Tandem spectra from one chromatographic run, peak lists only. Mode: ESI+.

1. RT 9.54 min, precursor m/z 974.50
951.5701 18
957.5638 21
960.6003 100
960.8485 18
961.5933 44
962.6027 20
963.5977 24
964.0967 21
964.3488 26
964.5936 19
964.8607 19
965.5435 31
966.5710 18
967.5903 24
971.3856 22
971.5991 18
972.5890 18
972.8386 18

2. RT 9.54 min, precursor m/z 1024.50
992.6166 73
1001.3851 53
1001.6108 56
1001.8686 56
1002.6222 61
1005.1115 62
1008.3607 51
1011.2775 60
1011.6238 62
1016.3782 70
1016.8983 62
1019.8873 76
1020.1409 52
1020.6434 76
1020.9788 97
1021.3213 73
1021.6479 77
1022.5689 100

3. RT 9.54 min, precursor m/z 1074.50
740.2798 64
869.3245 42
909.3280 51
926.3449 100
927.3461 62
1045.4264 62
1046.4209 57
1054.3303 45
1054.6152 34
1056.4135 77
1057.3910 43
1058.3745 60
1058.6628 35
1059.0139 35
1059.9542 34
1060.3845 34
1060.5142 49
1062.6224 34

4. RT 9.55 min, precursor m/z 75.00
50.0146 6
53.0019 13
59.0503 100
60.0463 9
60.0815 7
61.0393 12
69.0451 23
70.0468 6
73.0664 4

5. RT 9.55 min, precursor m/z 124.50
58.0304 8
58.0642 76
59.0485 23
59.0711 38
61.0310 10
65.0376 15
67.0504 9
70.0646 24
72.0799 25
73.0647 20
81.0689 11
84.9583 12
91.0536 9
114.0659 10
118.0848 100
119.0887 12
121.0271 20
122.0925 8

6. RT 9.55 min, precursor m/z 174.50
59.0476 19
70.0653 22
91.0527 24
115.0546 31
120.0775 22
124.0741 20
127.0436 19
130.0791 25
133.0628 33
135.0437 65
145.0672 19
149.0220 83
157.0942 43
158.0986 24
162.1105 100
163.0361 27
163.1219 23
171.0842 28

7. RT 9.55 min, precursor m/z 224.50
59.0492 12
73.0646 100
77.0393 9
91.0539 18
93.0678 19
111.1174 9
129.0686 11
131.1070 29
149.0233 44
155.0726 10
159.0671 11
165.0548 27
205.1603 39
207.0373 10
207.1600 44
217.1078 21
219.1794 15
220.1834 11

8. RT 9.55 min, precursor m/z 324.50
112.8958 20
133.0864 24
227.1180 30
255.1139 50
273.1252 78
274.1234 38
301.1414 61
303.1089 23
305.1611 23
307.0944 21
309.1317 32
311.1426 29
313.2296 21
315.1361 100
316.1456 26
317.1238 28
320.1821 21
321.1470 54

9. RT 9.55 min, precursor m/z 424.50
89.0596 47
133.0864 51
147.0480 51
149.0297 21
177.1127 45
191.0749 19
221.1402 22
281.0517 18
295.1033 41
319.1913 19
368.7139 18
389.7348 100
390.2380 43
390.7432 35
403.1217 23
404.1925 23
415.2508 19
421.2212 22

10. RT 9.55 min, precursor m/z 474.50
89.0588 54
133.0845 83
147.0665 44
177.1127 49
207.0324 39
221.0845 57
295.1010 35
341.0164 93
342.0182 45
369.1160 36
429.0858 68
430.0851 34
445.1204 100
446.1221 46
458.7877 49
459.2911 39
462.1526 50
467.3001 34

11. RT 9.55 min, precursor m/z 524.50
133.0855 27
147.0614 38
221.0848 31
281.0505 100
282.0497 30
283.0469 29
291.1278 20
341.0148 19
415.0370 26
487.3099 38
503.1118 39
504.0914 23
505.1099 33
510.2842 39
519.1288 21
519.2236 72
520.2289 23
521.1409 26

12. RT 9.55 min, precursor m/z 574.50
133.0853 18
553.2613 13
553.3190 33
554.3248 15
556.2860 18
557.3652 16
559.4546 17
561.3860 22
562.3412 17
563.3481 18
563.4294 16
565.2506 13
567.2825 32
568.2850 26
569.2941 100
570.2931 15
570.3531 12
571.2751 19

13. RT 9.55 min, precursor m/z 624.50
120.0801 69
166.0862 100
167.0897 12
313.1534 18
355.0696 15
382.1693 13
497.1986 21
537.2106 13
610.1843 24
611.2444 27
612.1931 18
613.3176 42
614.3171 14
615.3008 14
619.4902 18
619.7546 81
620.2545 63
620.7563 31

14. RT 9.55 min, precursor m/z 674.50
120.0799 47
177.0873 100
235.1078 23
324.1541 47
650.7297 27
652.4106 30
654.2654 27
654.7616 32
655.2726 28
655.3817 24
657.2972 43
657.7062 56
658.2117 40
659.3205 23
660.7191 34
664.3979 32
671.3325 41
672.4066 30

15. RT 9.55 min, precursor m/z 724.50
120.0810 21
177.0875 61
324.1552 30
654.7618 16
698.7869 33
699.2795 100
699.7808 68
700.2808 39
700.7781 20
703.3316 28
709.7812 17
710.2721 32
710.4457 17
710.7701 18
717.7612 17
718.2541 38
718.7621 34
719.2642 16

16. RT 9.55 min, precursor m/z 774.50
147.0468 13
717.4033 16
718.4271 7
761.2261 13
761.4782 23
761.7332 11
761.8134 9
761.9777 8
762.4786 8
765.4534 11
765.7356 13
765.9870 20
766.2389 14
766.4808 12
767.4733 8
770.4583 100
771.4636 56
772.4507 25

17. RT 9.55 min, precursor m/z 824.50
147.0466 8
761.4352 17
793.7585 7
805.4150 7
808.5113 8
814.4844 100
815.4892 45
816.4911 25
817.0177 11
817.2690 16
817.5095 18
819.4352 36
820.4374 19
821.2687 14
821.5186 27
821.7717 14
822.0185 13
822.2662 9

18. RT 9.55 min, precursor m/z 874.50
849.0358 36
849.2851 57
849.5393 52
849.7881 48
850.5272 41
854.5218 26
855.5314 27
856.5242 26
858.5145 41
860.5312 28
864.0487 30
864.5372 31
867.5480 35
868.5208 30
869.5355 26
870.3062 29
872.5483 100
872.8879 31

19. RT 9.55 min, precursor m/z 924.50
900.5493 30
904.5581 54
904.8154 31
905.0675 56
905.3072 44
905.5717 35
908.5607 30
909.3138 34
909.5780 41
909.9118 30
910.2831 48
911.5649 34
916.5618 100
917.5692 75
919.5695 34
920.0812 32
921.5447 52
922.5494 46

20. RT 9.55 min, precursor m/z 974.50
953.3386 15
953.8292 15
954.5800 18
959.5932 19
960.0969 17
960.3507 17
960.5969 100
961.6068 45
962.5821 23
963.5925 20
963.8599 20
964.3461 16
964.5918 18
965.5530 35
966.5579 33
969.5762 19
971.3723 22
971.5891 28

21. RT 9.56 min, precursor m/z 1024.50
992.3675 36
993.1149 39
1001.6072 40
1002.6053 40
1004.6106 36
1005.9877 43
1006.5005 51
1011.5988 42
1012.6155 53
1015.6375 48
1017.9783 46
1018.8930 38
1019.6230 47
1020.4010 61
1020.6370 100
1020.9836 49
1021.3100 74
1021.6329 54

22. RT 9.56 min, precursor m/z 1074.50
740.2792 64
869.3019 63
926.3466 100
927.3472 62
1034.1388 73
1045.4185 97
1047.6384 69
1051.6254 79
1053.8873 71
1055.5636 72
1056.3909 92
1057.3713 88
1057.6661 72
1058.3346 90
1059.3348 70
1060.5177 80
1067.5980 64
1069.6157 65

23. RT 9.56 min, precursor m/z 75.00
53.0027 17
55.0551 6
59.0495 100
60.0479 12
60.0804 11
61.0380 24
65.0383 4
69.0456 19
70.0652 5

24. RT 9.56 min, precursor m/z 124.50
55.0529 8
58.0654 93
59.0505 26
59.0717 36
65.0391 15
70.0657 16
72.0817 11
73.0657 10
77.0394 10
79.0511 7
84.9610 8
91.0546 9
93.0514 8
107.0696 8
109.0098 8
114.0904 6
118.0884 100
121.0293 11

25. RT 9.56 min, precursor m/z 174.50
103.0406 21
107.0503 23
110.0621 24
120.0831 26
124.0788 22
130.0676 23
131.0720 21
132.0838 30
135.0453 55
135.0995 31
149.0248 65
157.0901 22
160.0804 24
162.1141 100
163.0419 28
163.1224 25
170.0988 28
171.0811 22

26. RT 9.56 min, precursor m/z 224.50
73.0653 100
77.0391 19
93.0718 20
129.0673 25
131.1081 42
145.1018 21
146.0603 19
149.0236 72
158.0281 19
159.0667 36
165.0557 37
195.1230 20
205.1586 86
207.1588 65
217.1154 21
219.0560 23
219.1758 29
220.1843 19

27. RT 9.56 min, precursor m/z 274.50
121.0276 4
149.0221 100
150.0244 15
205.0836 13

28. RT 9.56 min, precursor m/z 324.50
133.0847 29
153.0661 34
227.1211 55
228.1020 48
245.1282 30
255.1097 56
257.1477 40
273.1235 87
274.1160 45
299.1420 33
301.1284 68
303.1307 41
304.1216 38
307.0940 43
309.1209 44
311.1250 44
315.1296 100
317.1136 47

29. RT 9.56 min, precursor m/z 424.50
89.0596 39
133.0858 68
147.0496 66
177.1148 61
191.0755 22
207.0342 24
221.0871 35
295.1053 32
299.1397 29
385.1581 26
389.7378 100
390.2399 57
390.7378 23
405.1968 22
409.1843 26
411.1790 23
413.2584 31
416.2575 53

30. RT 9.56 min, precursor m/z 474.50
89.0600 57
133.0866 80
147.0667 35
177.1118 37
207.0356 36
221.0873 38
341.0197 93
369.1246 51
429.0949 59
430.0930 37
445.1241 100
446.1256 39
447.1240 38
453.2089 33
458.7910 32
459.1810 36
467.3031 45
472.2914 38

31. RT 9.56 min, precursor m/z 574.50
133.0854 17
301.1330 11
545.3188 13
553.2411 21
553.3132 32
554.3178 13
555.2748 22
559.3470 20
561.3139 11
561.4066 14
562.3495 17
563.4234 20
564.3663 29
566.3346 13
567.2845 33
568.2827 12
569.2933 100
570.3009 21

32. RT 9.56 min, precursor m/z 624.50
120.0798 62
166.0853 100
167.0887 12
313.1548 20
355.0697 12
382.1725 13
497.1977 22
537.2108 14
610.1817 18
611.2438 34
612.2278 18
613.3201 32
614.3237 12
615.2913 11
619.7529 66
620.2518 63
620.7525 30
621.2563 13

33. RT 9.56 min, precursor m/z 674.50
120.0802 49
177.0882 100
235.1081 32
324.1541 45
650.7317 30
654.2646 41
654.7578 47
655.2646 54
655.3802 31
657.3341 51
657.7125 68
658.2214 53
658.7089 33
659.3029 34
661.2137 36
668.6972 30
671.3192 55
672.4147 38

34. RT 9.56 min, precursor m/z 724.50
120.0813 23
177.0882 55
324.1588 29
654.7548 16
690.2792 11
698.7897 33
699.2849 100
699.7821 77
700.2885 35
700.7908 11
703.3328 16
710.2697 25
710.4559 12
710.7748 12
717.3650 11
717.7686 11
718.2667 32
718.7633 25

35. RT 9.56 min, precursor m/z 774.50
147.0470 10
717.4025 14
758.2281 8
761.2286 9
761.4824 13
761.9842 8
762.2361 7
763.4489 7
765.4564 8
765.7421 8
765.9830 17
766.2374 20
766.4834 18
766.9810 8
770.4553 100
771.4659 47
771.7073 7
772.4643 23

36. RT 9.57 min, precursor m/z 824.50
761.4222 12
805.4495 9
808.4995 9
814.4829 100
815.4893 48
816.4860 26
816.7661 9
817.0208 13
817.2689 12
817.5123 22
819.4396 45
820.4490 23
821.2709 19
821.5222 30
821.7698 21
822.0218 14
822.2658 13
822.5232 9

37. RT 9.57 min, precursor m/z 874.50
849.5364 25
853.5118 22
854.5214 27
855.2921 23
855.5188 45
856.5228 26
858.5099 100
859.2790 26
859.5242 48
860.5211 60
863.4866 39
864.4961 28
867.5457 24
869.3145 30
870.3017 26
872.3180 23
872.5477 91
872.8099 26

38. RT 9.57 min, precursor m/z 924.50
900.5519 44
904.3266 41
904.5651 59
904.8199 45
905.0659 52
905.3260 38
905.5409 49
908.5693 41
909.3179 38
909.9106 58
910.2448 38
910.5712 35
915.5485 39
916.5692 100
917.5545 35
918.5696 36
921.5327 64
922.5543 35

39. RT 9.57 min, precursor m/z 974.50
940.5678 18
951.5478 19
954.4008 20
956.5831 18
957.3223 22
960.5984 100
960.8282 23
961.5934 60
962.5803 25
963.5820 21
964.0833 19
964.3348 26
964.5895 32
964.8453 22
965.5607 52
966.5551 40
971.5891 27
972.5806 22

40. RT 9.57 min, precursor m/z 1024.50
992.6227 47
1001.6163 57
1002.3474 44
1003.5918 50
1005.9914 94
1006.4918 100
1006.9958 61
1009.3408 46
1011.2933 48
1013.6024 40
1015.3496 47
1015.6214 55
1016.1444 40
1019.6381 55
1019.8599 52
1020.9751 53
1021.3141 50
1022.6110 49

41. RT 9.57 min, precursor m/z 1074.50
869.3184 55
909.3348 53
926.3666 88
927.3497 69
1042.1454 60
1053.6534 60
1055.4083 60
1055.5699 66
1056.4038 79
1057.3967 71
1057.6669 85
1058.3392 100
1058.6664 52
1059.0084 66
1060.3586 67
1060.5048 56
1062.6406 65
1065.0112 54

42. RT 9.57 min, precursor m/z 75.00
53.0047 10
53.0387 7
58.0661 7
59.0505 100
60.0522 8
61.0414 7
69.0451 24
72.0823 7

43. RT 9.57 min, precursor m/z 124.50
56.0506 7
58.0656 100
59.0491 30
59.0736 17
65.0392 28
66.0367 8
70.0667 15
72.0809 13
73.0659 11
77.0393 16
91.0536 9
96.0731 8
107.0692 10
109.0076 10
116.0695 7
118.0880 90
121.0317 10
122.0953 8

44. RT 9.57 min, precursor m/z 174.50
70.0665 34
84.0792 26
91.0539 33
93.0705 36
103.0395 31
105.0705 34
106.0567 27
117.0594 30
118.0860 31
133.0641 33
135.0445 69
135.0925 28
149.0251 88
158.0924 31
162.1116 100
164.1060 27
170.0982 32
171.0953 28

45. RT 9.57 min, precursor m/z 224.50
73.0646 100
91.0533 16
93.0682 18
131.1067 33
145.0991 13
149.0219 57
159.0627 16
165.0544 26
173.0816 14
177.0533 13
191.1427 12
205.1573 57
207.0890 13
207.1598 43
215.1449 13
217.1063 34
219.1744 18
222.1139 18

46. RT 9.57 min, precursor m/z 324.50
59.0594 19
112.8953 19
197.9251 23
205.0959 21
227.1187 30
228.1081 19
255.1107 70
256.1138 21
273.1205 81
274.1156 31
301.1399 53
302.1004 17
307.0917 20
309.1119 33
315.1360 100
316.1301 18
317.1167 31
321.1441 20

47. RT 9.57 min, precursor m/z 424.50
89.0593 42
133.0850 81
147.0482 82
177.1121 51
205.1159 23
207.0301 23
221.1405 23
235.1013 25
249.1444 18
295.1057 23
368.7058 21
389.7365 100
390.2357 48
390.7369 24
407.1771 23
411.7478 87
412.2513 35
416.2557 21

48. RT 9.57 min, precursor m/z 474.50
89.0598 35
133.0856 72
147.0635 25
177.1127 31
207.0305 23
221.0837 52
295.1066 28
341.0180 76
342.0198 31
369.1247 35
429.0879 54
445.1178 100
446.1247 38
447.1253 29
453.2103 23
458.7858 28
459.2812 28
463.1607 24

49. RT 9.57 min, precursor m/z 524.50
133.0847 20
147.0592 19
281.0485 100
282.0493 27
415.0379 23
487.3117 29
503.1037 35
504.1051 24
504.3313 17
505.3296 17
507.2601 20
508.2651 19
509.3107 16
511.2693 25
519.1303 28
519.2207 25
520.1443 25
520.3229 19

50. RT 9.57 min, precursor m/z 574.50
133.0853 19
331.2304 14
349.2369 15
545.3220 19
553.2553 18
553.3189 55
555.2786 13
559.3466 15
559.3898 13
561.4838 15
562.3536 12
564.3583 22
565.3586 16
567.2813 44
568.2931 12
569.2927 100
570.2936 42
571.2888 25

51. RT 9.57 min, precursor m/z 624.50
120.0797 61
166.0858 100
167.0892 14
313.1536 18
355.0675 21
382.1716 14
497.1946 20
601.2689 18
610.1827 27
611.2468 36
612.1859 13
613.3195 45
614.3212 13
617.4761 15
619.4903 15
619.7531 77
620.2548 78
620.7554 30

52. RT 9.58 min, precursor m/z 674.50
120.0799 48
177.0873 100
235.1065 25
324.1555 42
611.2340 31
650.4000 25
654.7629 28
655.2609 41
655.3511 30
657.3199 49
657.4106 23
657.7085 53
658.2108 30
658.7106 25
659.3062 28
660.7138 22
669.2020 24
671.3187 45

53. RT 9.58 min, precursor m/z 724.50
120.0812 24
177.0882 62
324.1584 29
654.7576 16
698.7883 38
699.2831 100
699.7842 84
700.2830 46
700.7879 16
703.3294 31
710.2719 49
710.4510 16
710.7731 32
717.3661 20
718.2627 45
718.7593 27
719.2640 18
721.2631 20

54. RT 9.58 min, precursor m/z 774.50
147.0470 12
717.4156 16
752.8289 8
755.4738 8
758.2335 11
759.2193 12
761.4805 21
761.7314 13
762.2276 10
765.7300 12
765.9859 22
766.2357 21
766.4867 14
767.2209 8
770.4601 100
771.4667 52
771.6757 10
772.4578 25

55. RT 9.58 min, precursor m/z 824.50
761.4255 15
793.7542 9
814.4830 100
815.4865 51
816.3079 9
816.4839 27
817.0143 16
817.2681 15
817.5105 17
818.4884 9
819.4337 43
820.4340 22
821.2689 18
821.5162 23
821.7672 23
822.0164 17
822.2789 12
822.5187 10

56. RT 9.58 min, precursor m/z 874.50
845.0383 10
845.2834 11
849.2903 16
849.5354 19
849.7914 13
855.5324 11
858.5101 100
859.5195 50
860.5168 40
861.5261 14
863.4619 41
864.4958 27
866.5434 11
867.5378 11
870.0380 10
872.5471 31
872.8053 13
872.8848 11

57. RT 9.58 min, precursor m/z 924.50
900.5594 45
903.5670 41
904.5702 67
904.8140 55
905.0657 59
905.3217 65
905.5605 87
908.3405 40
908.5575 40
909.9117 44
911.5528 42
914.5671 40
916.5683 100
917.5731 66
918.5610 42
919.5726 48
921.5455 70
922.5626 47

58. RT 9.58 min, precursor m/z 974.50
952.5848 21
952.8263 21
953.5916 17
957.5718 20
958.5681 21
960.5956 100
961.6052 57
964.1057 19
964.3441 29
964.6030 25
964.8436 28
965.5701 41
966.5962 23
967.5936 22
968.5873 19
970.8351 19
971.3431 20
972.5999 19

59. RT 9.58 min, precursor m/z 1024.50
992.3586 25
1005.1063 30
1005.5980 27
1005.9846 100
1006.4878 76
1006.9854 44
1007.4924 30
1008.6070 26
1009.3583 26
1015.6276 25
1015.8645 24
1018.6018 24
1019.6241 27
1019.8779 26
1020.6305 26
1020.9785 31
1021.3093 39
1021.6340 34

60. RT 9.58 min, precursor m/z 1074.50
740.2963 48
869.3437 48
926.3423 70
1045.4427 57
1052.3545 52
1053.2487 46
1053.6122 57
1055.4238 46
1056.4080 100
1057.6239 68
1058.0013 48
1058.3748 94
1058.6488 59
1060.4913 55
1065.6292 47
1071.6407 60
1072.1333 57
1072.6467 59

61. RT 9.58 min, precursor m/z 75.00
53.0014 10
56.0474 4
59.0491 100
60.0491 6
60.0793 5
61.0338 23
69.0429 20
72.0790 5
73.0619 5

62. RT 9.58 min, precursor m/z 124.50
58.0650 69
59.0488 20
59.0708 20
65.0384 20
70.0650 9
72.0814 9
73.0630 9
77.0365 11
79.0525 5
91.0520 11
107.0804 6
114.0700 7
115.0572 8
117.0890 6
118.0859 100
119.0880 8
121.0290 15
122.0927 7

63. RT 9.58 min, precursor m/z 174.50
70.0630 17
77.0363 15
84.0786 18
84.9574 25
103.0384 22
105.0656 23
107.0462 15
117.0619 16
130.0866 19
135.0423 37
149.0221 60
150.0271 32
157.0858 23
162.1125 100
163.0393 22
163.1175 20
170.0940 17
171.1067 15

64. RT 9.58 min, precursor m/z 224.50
73.0633 100
91.0514 23
93.0676 20
115.0589 19
129.0665 21
131.1070 18
133.0847 19
145.0992 19
149.0229 74
155.0702 16
159.0650 35
165.0550 30
173.0790 23
205.1588 50
207.1563 36
217.1058 30
220.1814 17
221.1559 19

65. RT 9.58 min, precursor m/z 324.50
197.9330 23
213.1055 32
227.1193 42
228.0939 49
255.1165 40
256.1081 22
273.1293 62
275.1144 24
301.1348 73
304.1172 31
307.0964 29
309.1199 35
312.2102 29
313.1301 31
315.1414 100
316.1505 32
317.1186 45
321.1331 27

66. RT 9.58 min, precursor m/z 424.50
89.0587 27
133.0845 58
147.0466 61
177.1110 28
191.0723 25
205.1125 18
221.1351 15
235.1041 15
249.1430 17
389.7332 74
390.2364 19
390.7338 17
409.1992 19
411.1897 16
411.7479 100
412.2478 49
412.7494 22
419.2145 14

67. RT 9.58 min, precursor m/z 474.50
89.0586 44
133.0845 63
147.0644 37
177.1110 42
207.0309 35
221.0818 48
281.0484 30
295.1013 27
341.0125 100
342.0142 40
343.0167 25
369.1214 35
429.0886 68
431.0919 27
445.1201 95
446.1172 39
459.2843 45
472.2879 30

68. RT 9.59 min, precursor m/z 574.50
89.0606 11
133.0868 26
331.2250 14
349.2382 15
389.2344 12
545.3127 16
553.2574 18
553.3205 24
559.2894 11
561.3870 12
562.3500 19
564.3571 16
567.2250 15
567.2943 27
568.3056 12
569.2957 100
570.2951 29
571.2594 17

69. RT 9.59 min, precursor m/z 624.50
120.0808 62
166.0867 100
167.0910 15
313.1573 20
355.0728 13
382.1711 16
497.2029 27
537.2104 16
601.2689 17
610.1857 17
611.2421 37
612.2272 18
613.3205 38
614.3272 14
615.3116 15
619.7549 70
620.2542 62
620.7562 24

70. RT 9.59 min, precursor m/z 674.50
120.0811 60
177.0874 100
324.1570 44
652.4107 41
654.3669 28
654.7520 42
655.2646 41
657.3169 54
657.7093 54
658.2120 33
658.3574 31
658.7053 29
659.3071 39
660.2240 29
661.2131 30
668.7025 29
669.2080 30
671.3299 60

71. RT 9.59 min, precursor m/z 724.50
120.0796 20
177.0880 53
324.1573 21
698.7954 33
699.2879 100
699.7877 60
700.2909 29
700.7849 19
703.3337 28
709.7660 20
710.2739 42
710.7844 19
715.3518 17
717.3676 22
717.7731 24
718.2614 54
718.7709 46
719.2720 18

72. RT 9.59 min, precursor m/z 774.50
147.0479 12
717.4151 12
758.2261 15
759.2241 12
761.2245 17
761.4858 24
761.7402 13
761.9910 11
762.2388 15
765.4426 11
765.7385 15
765.9863 21
766.2418 22
766.4941 17
766.7393 11
770.4618 100
771.4701 67
772.4672 27

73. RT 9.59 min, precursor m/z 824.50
761.4366 12
793.7611 10
794.0154 10
805.4492 10
808.5057 9
814.4886 100
815.4901 46
816.4941 30
817.0208 14
817.2726 17
817.5113 13
819.4478 35
820.4733 20
821.2740 12
821.5231 33
821.7741 25
822.0261 16
822.2829 9

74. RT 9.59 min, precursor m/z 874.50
805.4630 11
806.4653 8
849.2888 14
849.5359 10
849.7910 8
854.5294 8
855.2979 8
855.5292 10
856.5283 8
858.5142 100
859.5166 55
860.5232 30
861.5213 10
863.4675 35
864.4762 22
865.4916 12
870.0409 8
872.5499 20

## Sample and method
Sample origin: Homo sapiens
MS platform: TripleTOF 5600+
Sample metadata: method: SWATH positive mode; clinical group: NASH without carcinoma; material: serum
Project: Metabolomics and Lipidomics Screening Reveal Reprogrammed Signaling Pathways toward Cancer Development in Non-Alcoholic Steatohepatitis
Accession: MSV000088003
